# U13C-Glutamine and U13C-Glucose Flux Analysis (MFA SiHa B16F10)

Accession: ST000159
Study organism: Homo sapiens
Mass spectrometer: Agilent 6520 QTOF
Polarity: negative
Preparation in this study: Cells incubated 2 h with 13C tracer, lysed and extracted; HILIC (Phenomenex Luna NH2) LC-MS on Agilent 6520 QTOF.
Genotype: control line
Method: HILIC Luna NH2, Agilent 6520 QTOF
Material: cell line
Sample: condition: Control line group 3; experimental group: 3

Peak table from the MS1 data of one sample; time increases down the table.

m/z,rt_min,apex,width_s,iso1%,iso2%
693.726,20.25,1.2e3,28,-,-
211.916,20.25,1.1e3,48,-,-
595.785,20.25,1.0e3,21,-,-
519.928,20.26,2.0e3,22,-,-
295.886,20.28,1.0e3,10,-,-
188.904,20.30,1.4e3,29,-,-
150.941,20.31,1.5e3,8,-,-
275.104,20.31,1.0e3,22,-,-
265.005,20.31,1.0e3,17,-,-
402.011,20.33,2.3e3,21,-,-
483.965,20.33,1.3e3,29,-,-
503.959,20.33,1.1e3,18,-,-
198.952,20.33,1.0e3,24,-,-
390.250,20.33,1.0e3,52,-,-
348.854,20.35,1.1e3,30,-,-
432.261,20.35,9.9e2,12,-,-
307.079,20.38,3.4e3,224,-,-
260.918,20.38,1.9e3,83,-,-
192.068,20.38,1.5e3,36,-,-
480.974,20.38,1.0e3,20,-,-
275.108,20.38,1.0e3,20,-,-
304.170,20.40,1.0e3,54,-,-
581.903,20.40,9.8e2,6,-,-
432.830,20.41,1.5e3,49,-,-
424.977,20.41,1.2e3,26,-,-
249.016,20.41,1.2e3,6,-,-
253.021,20.43,1.8e3,63,-,-
542.902,20.45,1.5e3,21,-,-
408.011,20.45,1.5e3,23,-,-
177.035,20.45,1.3e3,11,-,-
233.043,20.46,1.6e3,25,-,-
484.964,20.46,1.0e3,13,-,-
514.948,20.48,1.2e3,84,41,-
524.921,20.48,1.1e3,24,-,-
487.980,20.50,2.1e3,23,-,-
504.944,20.51,2.4e3,23,-,-
551.815,20.51,1.1e3,49,-,-
520.914,20.53,2.7e3,12,-,-
596.819,20.53,1.6e3,17,-,-
346.055,20.53,1.4e3,18,-,-
255.234,20.53,1.1e3,44,-,-
270.931,20.55,2.4e3,30,-,-
158.927,20.55,1.4e3,30,-,-
548.958,20.56,1.5e3,26,-,-
560.804,20.56,1.4e3,8,-,-
432.264,20.56,1.0e3,28,-,-
264.009,20.58,1.6e3,70,-,-
381.906,20.58,1.0e3,34,-,-
506.990,20.60,3.4e3,23,-,-
308.076,20.60,1.9e3,143,-,-
547.944,20.60,1.7e3,21,-,-
545.944,20.60,1.2e3,22,-,-
532.986,20.60,1.1e3,22,-,-
448.003,20.61,2.1e3,25,-,-
431.038,20.61,2.1e3,25,-,-
330.899,20.61,1.9e3,125,-,-
549.951,20.61,1.4e3,20,-,-
581.895,20.61,1.2e3,26,-,-
285.047,20.63,1.4e3,19,-,-
275.107,20.63,1.2e3,38,-,-
516.818,20.63,1.1e3,17,-,-
544.945,20.63,1.1e3,17,-,-
597.821,20.63,9.9e2,13,-,-
507.993,20.65,1.8e3,23,-,-
177.035,20.65,1.5e3,28,-,-
176.982,20.66,2.0e3,11,-,-
285.091,20.66,1.1e3,10,-,-
177.900,20.66,1.1e3,8,-,-
413.861,20.68,3.1e3,39,-,-
168.962,20.68,9.9e2,8,-,-
639.785,20.75,1.3e3,35,-,-
288.912,20.75,1.2e3,48,-,-
461.289,20.76,1.2e3,63,-,-
198.955,20.78,1.4e3,30,-,-
340.897,20.78,1.0e3,11,-,-
630.789,20.78,9.8e2,5,52,-
436.970,20.80,2.5e3,104,-,-
374.856,20.80,1.7e3,115,-,-
233.046,20.81,1.5e3,10,-,-
312.987,20.81,1.4e3,12,-,-
348.859,20.81,1.2e3,20,-,-
252.922,20.81,1.1e3,11,-,-
174.059,20.83,1.9e3,21,-,-
212.913,20.85,2.2e3,17,-,-
317.891,20.85,1.2e3,50,-,-
581.816,20.86,1.1e3,8,-,-
254.907,20.88,2.0e3,6,-,-
264.010,20.88,1.2e3,13,-,-
176.982,20.90,1.7e3,19,-,-
356.991,20.90,1.4e3,9,-,-
285.100,20.90,1.2e3,10,-,-
598.819,20.91,9.9e2,38,-,-
248.869,20.93,1.4e3,53,-,-
188.904,20.95,1.2e3,38,-,-
595.792,20.96,1.4e3,14,-,-
311.902,20.98,3.0e3,111,-,-
253.019,20.98,2.0e3,29,-,-
356.997,20.98,1.6e3,9,-,-
332.884,20.98,1.5e3,9,-,-
272.088,20.98,1.2e3,18,-,-
191.021,20.98,1.0e3,20,-,-
214.914,21.00,3.2e3,73,-,-
432.265,21.00,1.0e3,39,-,-
254.955,21.01,1.4e3,8,-,-
212.912,21.03,2.2e3,59,-,-
295.889,21.03,1.1e3,95,-,-
551.819,21.05,1.0e3,17,-,-
150.942,21.06,1.5e3,83,-,-
208.071,21.06,1.3e3,28,-,-
141.017,21.06,1.2e3,51,-,-
308.077,21.10,1.7e3,110,-,-
434.971,21.10,1.5e3,213,-,-
198.956,21.10,1.1e3,4,-,-
348.859,21.11,1.3e3,12,-,-
270.932,21.20,2.1e3,15,-,-
491.802,21.20,1.2e3,26,-,-
422.864,21.20,9.9e2,26,-,-
461.292,21.21,1.0e3,53,-,-
196.994,21.23,1.2e3,38,-,-
192.070,21.23,1.2e3,103,-,-
276.931,21.23,1.2e3,12,-,-
271.096,21.23,1.1e3,50,-,-
330.993,21.23,1.0e3,30,-,-
433.295,21.25,1.9e3,38,-,-
176.978,21.26,1.8e3,19,-,-
332.878,21.26,1.1e3,7,-,-
254.956,21.28,1.7e3,17,-,-
296.884,21.28,1.1e3,26,-,-
362.901,21.28,1.1e3,20,-,-
438.883,21.30,1.3e3,20,-,-
350.860,21.31,2.8e3,47,-,-
134.971,21.31,1.5e3,7,-,-
276.927,21.31,1.3e3,72,-,-
330.900,21.33,1.7e3,22,-,-
272.090,21.33,1.3e3,34,-,-
459.830,21.33,1.1e3,44,-,-
270.929,21.35,2.2e3,6,-,-
516.817,21.35,1.6e3,26,-,-
208.070,21.35,1.2e3,8,-,-
422.858,21.35,1.1e3,10,-,-
442.016,21.36,1.8e3,25,-,-
177.033,21.36,1.3e3,24,-,-
521.842,21.36,1.1e3,9,-,-
317.892,21.38,1.7e3,48,-,-
348.860,21.40,1.2e3,9,-,-
157.123,21.40,1.1e3,71,-,-
561.822,21.40,1.0e3,28,-,-
562.828,21.41,9.9e2,7,-,-
521.982,21.43,3.1e3,21,-,-
598.821,21.43,1.0e3,21,-,-
211.915,21.45,1.2e3,69,-,-
550.768,21.45,1.2e3,119,-,-
452.825,21.45,1.1e3,22,-,-
254.959,21.46,2.0e3,26,-,-
177.039,21.46,1.2e3,10,-,-
285.095,21.46,1.2e3,38,-,-
270.932,21.48,2.0e3,7,-,-
208.072,21.48,1.1e3,20,-,-
176.045,21.50,2.5e3,252,-,-
332.883,21.50,1.2e3,17,-,-
516.824,21.50,1.2e3,12,-,-
356.995,21.51,1.8e3,57,-,-
432.833,21.51,1.7e3,118,-,-
640.783,21.51,1.4e3,71,-,-
514.946,21.51,1.3e3,114,-,-
191.022,21.51,1.0e3,40,-,-
597.816,21.53,1.4e3,8,-,-
428.836,21.53,1.1e3,26,-,-
198.959,21.55,1.2e3,7,-,-
561.824,21.55,1.1e3,12,-,-
613.785,21.55,1.0e3,92,-,-
276.929,21.56,1.3e3,4,-,-
538.804,21.56,1.1e3,26,-,-
134.973,21.61,1.5e3,42,-,-
330.898,21.61,1.5e3,4,-,-
452.828,21.61,1.1e3,4,-,-
176.926,21.63,2.8e3,76,-,-
177.034,21.63,1.6e3,10,-,-
416.268,21.63,1.4e3,34,-,-
272.089,21.63,1.1e3,13,-,-
438.885,21.63,1.1e3,34,-,-
492.800,21.63,1.1e3,28,-,-
612.785,21.65,2.0e3,154,-,-
314.883,21.65,1.8e3,11,-,-
248.868,21.65,1.1e3,13,-,-
275.883,21.66,1.8e3,27,-,-
285.047,21.66,1.5e3,56,-,-
312.982,21.66,1.2e3,6,-,-
376.854,21.66,1.2e3,44,-,-
561.812,21.68,1.1e3,7,-,-
275.881,21.70,2.0e3,83,-,-
595.802,21.70,1.8e3,47,-,-
362.896,21.70,1.2e3,15,-,-
595.808,21.71,1.5e3,6,-,-
550.764,21.71,1.1e3,15,-,-
576.822,21.71,1.0e3,30,-,-
176.915,21.73,2.5e3,9,-,-
176.978,21.73,1.6e3,22,-,-
433.294,21.75,1.8e3,80,-,-
320.887,21.75,1.5e3,92,-,-
